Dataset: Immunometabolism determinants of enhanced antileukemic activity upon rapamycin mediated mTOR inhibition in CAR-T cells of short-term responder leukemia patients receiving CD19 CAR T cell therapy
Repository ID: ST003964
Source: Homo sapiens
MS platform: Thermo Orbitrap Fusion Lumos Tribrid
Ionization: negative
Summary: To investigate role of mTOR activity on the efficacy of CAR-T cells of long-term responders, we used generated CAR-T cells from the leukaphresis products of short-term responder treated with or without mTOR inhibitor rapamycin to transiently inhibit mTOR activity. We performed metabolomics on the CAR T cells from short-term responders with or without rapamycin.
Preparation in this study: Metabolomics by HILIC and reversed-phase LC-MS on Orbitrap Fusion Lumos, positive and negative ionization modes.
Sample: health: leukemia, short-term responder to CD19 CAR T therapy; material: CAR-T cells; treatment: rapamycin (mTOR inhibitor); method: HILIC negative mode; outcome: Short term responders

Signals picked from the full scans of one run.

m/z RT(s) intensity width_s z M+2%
243.0096 71 5.6e5 11 - -
409.2729 71 4.3e5 2 - -
257.1759 71 4.0e5 4 - -
249.1498 71 3.6e5 3 - -
241.1809 71 3.0e5 3 - -
249.1860 71 2.4e5 5 - -
227.1653 71 2.4e5 3 - -
235.1010 71 1.5e5 4 - -
263.9399 71 1.3e5 3 - -
307.1555 71 8.2e4 4 - -
137.0357 71 8.0e4 23 - -
134.8947 71 5.9e5 2 - -
213.1496 71 4.2e5 4 - -
114.9493 71 3.2e5 41 - -
199.1340 71 2.7e5 5 - -
193.1598 71 2.6e5 4 - -
311.2229 71 2.3e5 4 - -
144.0455 71 2.2e5 2 - -
247.1704 71 1.9e5 5 - -
197.0042 71 1.7e5 3 - -
151.0401 71 1.5e5 10 - -
291.1603 71 1.4e5 5 - -
99.0452 71 1.4e5 71 - -
191.1078 71 1.2e5 70 - -
255.1602 71 1.2e5 6 - -
169.0870 71 1.2e5 39 - -
87.0452 71 1.2e5 7 - -
285.2436 71 1.1e5 3 - -
329.2334 71 8.2e4 5 - -
267.1600 71 6.9e4 4 - -
241.0390 72 6.0e5 2 - -
201.9575 72 5.2e5 53 - -
135.0452 72 5.2e5 3 - -
209.1547 72 4.4e5 3 - -
149.0608 72 3.6e5 5 - -
193.0870 72 3.3e5 3 - -
489.2129 72 3.1e5 5 1 -
277.1446 72 3.1e5 3 - -
285.2072 72 2.9e5 4 - -
431.0517 72 2.6e5 2 - -
313.2385 72 2.5e5 5 - -
185.1183 72 2.3e5 4 - -
325.1660 72 2.0e5 12 - -
315.2542 72 1.8e5 7 - -
292.1918 72 1.6e5 5 - -
771.5188 72 1.6e5 2 - -
192.1155 72 1.6e5 4 - -
215.1288 72 1.5e5 11 - -
797.5343 72 1.5e5 2 - -
405.2859 72 1.5e5 2 - -
227.0925 72 1.4e5 11 - -
283.1917 72 1.3e5 8 - -
281.1758 72 1.3e5 4 - -
257.2122 72 1.3e5 3 - -
255.1239 72 1.2e5 8 - -
327.2178 72 1.2e5 4 - -
462.1354 72 1.2e5 3 - -
177.0921 72 1.1e5 2 - -
265.1810 72 1.0e5 4 - -
207.1389 72 9.9e4 13 - -
317.1607 72 9.2e4 4 - -
283.1553 72 9.1e4 6 - -
473.3639 72 9.0e4 3 - -
229.1082 72 9.0e4 16 - -
327.2538 72 8.8e4 5 - -
285.1708 72 8.5e4 5 - -
257.1032 72 7.8e4 5 - -
127.0765 72 7.6e4 5 - -
287.1504 72 7.2e4 5 - -
171.1027 72 6.2e5 9 - -
773.5344 72 4.8e5 3 - -
253.1446 72 4.8e5 3 - -
775.5490 72 4.6e5 4 1 -
235.1214 72 4.4e5 3 - -
352.2130 72 4.4e5 6 1 -
395.2439 72 3.8e5 4 1 -
291.9887 72 2.7e5 3 - -
243.1601 72 2.5e5 4 - -
532.4223 72 2.1e5 3 - -
504.3908 72 2.1e5 2 - -
463.3279 72 2.0e5 3 - -
243.1965 72 1.8e5 2 - -
229.1445 72 1.7e5 10 - -
499.1715 72 1.5e5 2 - -
310.2024 72 1.5e5 15 - -
185.0820 72 1.5e5 15 - -
228.1605 72 1.5e5 13 - -
229.1810 72 1.5e5 3 - -
290.1761 72 1.4e5 60 - -
187.1339 72 1.4e5 3 - -
215.1652 72 1.3e5 3 - -
271.1915 72 1.3e5 6 - -
407.1693 72 1.3e5 2 - -
243.1236 72 1.1e5 11 - -
231.1755 72 1.1e5 6 - -
346.2601 72 1.1e5 2 - -
273.1345 72 1.0e5 14 - -
311.1500 72 9.9e4 3 - -
489.3433 72 9.8e4 2 - -
305.1607 72 9.4e4 4 - -
259.1187 72 9.3e4 8 - -
201.1496 72 9.3e4 2 - -
287.2229 72 9.2e4 4 - -
243.1797 72 9.2e4 2 - -
270.2075 72 8.1e4 2 - -
237.0169 72 8.0e4 2 - -
245.1393 72 7.9e4 2 - -
214.1448 72 7.9e4 7 - -
285.1346 72 7.8e4 4 - -
197.1183 72 7.4e4 4 - -
719.4873 72 5.4e4 2 - -
774.5434 73 5.3e5 4 - -
764.5237 73 4.9e5 4 1 -
772.5283 73 2.2e5 4 - -
794.5730 73 2.2e5 4 1 -
788.5247 73 1.8e5 4 1 -
232.9755 73 9.3e4 3 - -
236.9713 73 8.4e4 12 - -
191.0198 73 5.9e5 9 - -
195.0449 73 2.6e5 9 - -
776.5842 73 1.1e5 4 1 -
120.0568 73 5.5e4 20 - -
726.5438 74 2.1e5 4 1 -
142.9442 74 2.0e5 9 - -
762.5087 74 1.7e5 4 1 -
720.4976 74 1.3e5 4 1 -
736.5286 74 1.1e5 4 - -
728.5595 74 1.1e5 4 1 -
92.9749 74 5.1e4 20 - -
121.0777 74 4.3e4 13 - -
700.5293 75 6.2e5 4 1 14
716.5241 75 5.6e5 5 1 13
792.5751 75 5.3e5 4 1 -
738.5086 75 3.6e5 4 1 -
764.5475 75 2.7e5 3 1 -
740.5233 75 2.6e5 5 1 -
714.5089 75 2.0e5 5 1 -
698.5137 75 1.8e5 4 1 -
770.5697 75 1.2e5 4 - -
666.4513 75 1.2e5 4 - -
672.4980 75 1.2e5 4 1 -
730.5393 75 8.0e4 4 - -
100.9363 75 4.5e4 6 - -
348.9744 75 1.2e5 6 - -
273.9785 75 1.1e5 6 - -
688.4928 75 8.2e4 6 - -
287.9697 75 7.8e4 7 - -
243.9681 75 4.6e4 8 - -
242.9601 75 4.5e4 4 - -
154.0986 76 3.3e5 9 - -
259.9993 76 2.2e5 9 - -
114.9206 76 6.3e4 14 - -
271.9630 76 1.5e5 9 1 -
301.9737 76 5.5e4 7 - -
124.1219 77 5.2e4 70 - -
127.8974 77 4.5e4 11 - -
125.9000 78 1.3e5 12 - -
101.9338 78 6.3e5 10 - -
131.9443 78 5.2e5 10 1 -
98.9392 78 2.8e5 9 - -
123.9021 78 2.7e5 12 - -
128.9498 78 2.0e5 9 - -
147.9466 78 1.6e5 13 - -
149.9447 78 7.3e4 13 - -
117.9191 78 6.0e4 9 - -
212.9108 78 5.9e4 3 - -
93.0095 79 5.7e5 5 - -
239.0327 79 5.3e5 12 - -
763.5956 79 2.9e5 5 1 -
447.1346 79 2.8e5 12 - -
116.9210 79 2.5e5 10 - -
102.9321 79 1.6e5 9 - -
113.9263 79 1.3e5 10 - -
133.9236 79 1.3e5 9 - -
217.0030 79 1.2e5 12 - -
265.9469 79 1.1e5 10 - -
432.9536 79 9.4e4 18 - -
369.9973 79 7.2e4 10 - -
215.0147 79 6.6e4 18 - -
108.9963 79 5.8e4 9 - -
268.1303 79 4.4e4 14 - -
449.1501 79 4.4e4 9 - -
89.0214 79 7.0e4 23 - -
121.0139 79 5.1e4 21 - -
197.0932 79 4.3e4 18 - -
251.0958 80 1.1e5 7 - -
103.9568 80 6.1e4 12 - -
88.0149 80 5.4e4 7 - -
246.9843 80 4.8e4 19 - -
130.9290 80 4.7e4 8 - -
263.9498 81 3.4e5 10 1 -
789.6135 81 7.2e4 5 - -
154.9474 81 5.5e4 15 - -
116.9323 81 5.0e4 6 - -
240.0360 81 4.9e4 10 - -
242.1762 81 6.4e5 14 1 -
263.9399 81 4.7e5 15 1 -
287.9793 81 3.2e5 44 - -
172.9579 81 2.7e5 15 - -
169.0174 81 1.5e5 9 - -
242.0129 81 1.4e5 7 - -
223.7983 81 1.1e5 9 - -
687.5456 81 1.0e5 5 1 -
323.9612 81 9.0e4 15 - -
112.9900 81 8.1e4 10 - -
737.5376 81 6.8e4 5 - -
448.1383 81 6.4e4 10 - -
305.9867 81 5.5e4 9 - -
248.5817 81 5.0e4 9 - -
225.7960 81 4.9e4 29 - -
130.9314 81 4.7e4 9 - -
82.9542 82 4.2e5 6 - -
221.0308 82 5.8e4 20 - -
759.5670 82 5.0e4 3 - -
196.9944 82 1.8e5 15 - -
173.0042 82 6.4e4 14 - -
242.4977 82 5.9e4 20 - -
214.9881 82 5.2e4 6 - -
121.0295 83 4.9e5 15 - -
393.2778 83 2.1e5 10 1 -
248.0801 83 1.9e5 8 - -
84.9512 83 1.7e5 6 - -
236.0962 83 1.1e5 15 - -
120.0166 83 7.6e4 18 - -
288.9885 83 1.5e5 17 - -
114.9363 83 1.4e5 9 - -
298.1563 83 1.1e5 229 - -
112.9809 83 9.1e4 6 - -
128.0354 83 6.7e4 21 - -
405.2681 83 5.9e4 19 - -
269.0337 83 4.9e4 5 - -
277.1812 84 3.7e5 16 1 -
237.0803 84 2.2e5 14 - -
116.9336 84 9.2e4 9 - -
305.2156 84 7.2e4 18 - -
337.3113 84 5.9e4 19 - -
208.9843 84 4.7e4 26 - -
288.0293 84 4.3e4 12 - -
193.0540 85 1.2e5 5 - -
299.2592 85 1.1e5 17 - -
166.9937 85 1.0e5 363 - -
255.0876 85 8.8e4 8 - -
226.1449 85 8.2e4 11 - -
452.4111 85 5.1e4 10 - -
116.9236 85 5.7e4 11 - -
249.1166 86 1.4e5 6 - -
257.1758 86 8.1e4 7 - -
180.0337 86 7.5e4 10 - -
99.0201 86 1.2e5 7 - -
371.0600 86 1.0e5 6 - -
164.9863 86 5.6e4 9 - -
372.0642 87 5.7e4 10 - -
171.0122 87 1.3e5 6 - -
116.9725 87 5.5e4 14 - -
213.1860 87 5.5e4 21 - -
235.1010 88 2.4e5 6 1 -
253.0388 88 6.7e4 5 - -
144.0666 88 4.4e4 23 - -
80.9652 89 7.2e4 14 - -
265.1115 89 7.0e4 5 - -
288.0239 89 6.3e4 30 - -
96.9602 89 5.5e4 20 - -
339.3268 89 5.5e4 20 - -
130.9573 89 4.8e4 15 - -
283.2791 89 4.4e4 17 - -
232.9248 89 1.7e5 14 - -
131.0350 89 7.8e4 20 - -
222.0772 89 4.5e4 25 - -
265.1479 90 2.2e5 266 - -
653.3020 90 1.5e5 4 1 -
193.0176 90 1.5e5 6 - -
351.2207 90 1.2e5 14 - -
256.9611 90 1.1e5 13 - -
112.9903 90 1.0e5 11 - -
227.1653 90 7.9e4 17 - -
114.9206 90 4.8e4 4 - -
136.9670 90 4.7e4 19 - -
130.9442 90 5.6e5 9 - -
297.2434 90 3.2e5 18 1 -
269.2486 90 2.7e5 18 1 -
311.2956 90 1.7e5 20 1 -
365.2673 90 1.7e5 12 1 -
337.2362 90 1.3e5 10 - -
221.0852 90 1.1e5 4 - -
241.2174 90 1.0e5 21 - -
228.1605 90 9.9e4 15 - -
112.0042 90 6.3e4 20 - -
129.0558 91 5.0e5 15 - -
227.2017 91 2.6e5 19 1 -
379.2521 91 1.9e5 15 1 -
242.9947 91 1.2e5 7 - -
112.9820 91 1.1e5 7 - -
116.9240 91 8.0e4 13 - -
116.9246 91 7.9e4 3 - -
367.3582 91 7.0e4 19 - -
88.9881 91 5.5e4 24 - -
223.1008 91 5.2e4 8 - -
333.1111 91 4.9e4 6 - -
253.2174 91 4.6e4 21 - -
371.0657 91 4.5e4 3 - -
269.2122 91 2.9e5 16 1 -
310.2024 91 9.8e4 10 - -
199.1704 91 6.9e4 21 - -
297.2798 91 6.3e4 18 - -
110.9759 92 3.4e5 5 - -
241.9963 92 2.9e5 7 - -
119.9470 92 6.7e4 13 - -
125.9002 92 4.5e4 3 - -
287.1427 92 4.3e4 6 - -
207.0121 93 1.2e5 7 - -
241.1810 93 5.5e4 17 - -
193.1598 93 9.4e4 5 - -
114.9205 93 4.3e4 18 - -
115.0765 94 8.9e4 11 - -
249.1860 94 8.7e4 5 - -
182.9980 94 4.5e4 6 - -
213.1496 94 1.3e5 14 - -
199.1340 94 1.2e5 9 - -
185.0278 94 5.1e4 13 - -
271.2279 95 1.6e5 13 - -
243.1966 95 7.7e4 5 - -
288.0291 95 5.3e4 7 - -
258.8644 95 4.4e4 19 - -
121.0295 95 4.0e5 12 - -
144.0455 95 2.0e5 17 - -
160.9115 95 1.0e5 77 - -
226.1085 95 5.7e4 7 - -
278.9874 95 4.8e4 173 - -
225.1496 95 4.6e4 24 - -
309.1709 96 5.7e5 5 1 -
134.8947 96 5.2e5 14 - -
243.0097 96 4.8e5 347 1 -
115.0037 96 4.4e5 18 - -
220.1469 96 2.4e5 4 - -
160.9374 96 2.1e5 16 - -
185.1183 96 1.9e5 5 - -
229.1810 96 7.8e4 4 - -
375.1790 96 7.3e4 3 - -
281.0597 96 7.1e4 7 - -
378.1537 96 6.5e4 3 - -
270.1711 96 6.2e4 2 - -
131.0348 96 4.8e4 4 - -
182.0459 97 1.3e5 4 - -
132.9918 97 1.3e5 330 - -
215.1652 97 1.3e5 4 - -
116.0100 97 1.2e5 25 - -
167.0201 97 1.1e5 5 - -
355.1877 97 8.5e4 7 - -
273.1273 97 3.9e5 10 2 -
157.0871 97 2.8e5 5 - -
253.1446 97 2.7e5 4 1 -
207.0696 97 2.2e5 13 - -
315.2541 97 9.4e4 4 - -
209.1547 98 1.9e5 4 - -
201.1497 98 5.4e4 3 - -
257.1759 98 4.5e4 9 - -
133.9918 98 5.2e4 3 - -
112.9889 100 1.3e5 6 - -
225.0077 100 1.1e5 3 - -
158.9471 100 5.0e4 9 - -
243.9167 101 8.9e4 19 - -
270.2075 101 7.7e4 4 - -
197.0429 101 6.0e4 17 - -
367.0646 101 5.6e4 10 - -
291.9699 101 1.5e5 19 - -
231.9436 101 1.2e5 12 - -
183.1027 101 1.1e5 8 - -
148.9702 101 4.4e4 12 - -
240.9249 101 4.3e4 8 - -
186.9058 102 1.4e5 14 - -
248.8936 102 6.9e4 11 - -
188.9040 102 6.8e4 12 - -
163.9120 102 4.4e4 15 - -
134.8947 103 6.3e5 6 - -
764.5574 103 1.3e5 11 - -
396.1467 103 5.4e4 12 - -
240.9022 103 4.6e4 9 - -
243.8994 103 2.9e5 11 - -
162.9138 103 1.8e5 12 1 -
293.9433 103 1.2e5 9 - -
244.9759 103 1.0e5 19 - -
159.8868 103 9.3e4 17 - -
124.9840 104 2.3e5 12 - -
372.9720 104 1.5e5 19 - -
245.8948 104 1.1e5 11 - -
88.0670 104 4.7e4 7 - -
136.8917 104 2.3e5 26 - -
201.9061 104 1.9e5 19 - -
135.8948 104 8.1e4 26 - -
159.9192 104 7.9e4 11 - -
165.0864 104 7.1e4 7 - -
410.1624 104 5.3e4 16 - -
241.8990 105 6.8e4 9 - -
112.9889 106 1.3e5 7 - -
162.9399 106 1.2e5 13 - -
193.1081 107 2.4e5 5 - -
296.9815 107 1.3e5 6 - -
765.5611 107 5.7e4 10 - -
371.0598 107 3.2e5 9 1 -
143.9915 107 3.0e5 21 - -
